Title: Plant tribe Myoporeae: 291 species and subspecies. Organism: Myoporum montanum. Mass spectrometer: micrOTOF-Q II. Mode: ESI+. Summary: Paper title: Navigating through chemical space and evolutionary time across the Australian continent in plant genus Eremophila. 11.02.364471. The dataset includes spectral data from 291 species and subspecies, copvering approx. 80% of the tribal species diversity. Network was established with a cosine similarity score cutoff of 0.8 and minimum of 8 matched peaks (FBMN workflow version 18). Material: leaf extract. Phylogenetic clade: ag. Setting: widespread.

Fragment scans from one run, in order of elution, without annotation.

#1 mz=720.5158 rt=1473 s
#m/z  intensity
137.1288  0.08
155.1447  0.05
165.1294  0.06
231.1669  0.05
435.3231  0.09
601.4363  0.07
667.4900  0.08
668.4802  0.05
685.4785  0.23
685.5724  0.05
686.4871  0.05
703.4882  1.00
703.8122  0.04
704.5032  0.42
705.4921  0.10

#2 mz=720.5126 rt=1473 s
#m/z  intensity
137.1310  0.05
155.1432  0.07
435.3359  0.07
529.3372  0.05
601.4291  0.08
667.4761  0.05
685.4841  0.16
686.4825  0.10
703.4897  1.00
704.4949  0.45
705.4930  0.07

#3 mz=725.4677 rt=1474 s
#m/z  intensity
684.6175  0.02
725.4755  1.00

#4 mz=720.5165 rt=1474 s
#m/z  intensity
137.1334  0.09
155.1445  0.05
165.1283  0.05
183.1405  0.05
199.1517  0.05
435.3260  0.08
601.4185  0.09
602.4231  0.06
667.4696  0.10
685.4850  0.25
685.5696  0.06
686.4763  0.18
703.4952  1.00
704.4905  0.62
705.5015  0.10

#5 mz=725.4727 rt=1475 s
#m/z  intensity
313.2811  0.02
725.4735  1.00

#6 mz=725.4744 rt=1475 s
#m/z  intensity
488.5113  0.02
721.3683  0.03
725.4717  1.00

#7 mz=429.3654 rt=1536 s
#m/z  intensity
83.0854  0.05
85.1001  0.08
95.0928  0.05
149.0943  0.08
163.1139  0.16
165.0902  1.00
166.1003  0.06
175.1106  0.07
177.0920  0.11
191.1071  0.11
205.1232  0.09
219.1363  0.06
219.1885  0.04
233.1612  0.06
275.2003  0.04
429.3714  0.27

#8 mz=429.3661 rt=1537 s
#m/z  intensity
71.0850  0.09
85.1039  0.06
149.0968  0.13
163.1123  0.16
165.0910  1.00
166.0940  0.09
166.1240  0.09
175.1055  0.07
177.0969  0.05
187.1063  0.07
187.1755  0.04
191.1128  0.08
205.1213  0.08
219.1399  0.05
220.1475  0.04
303.2369  0.05
429.3652  0.19
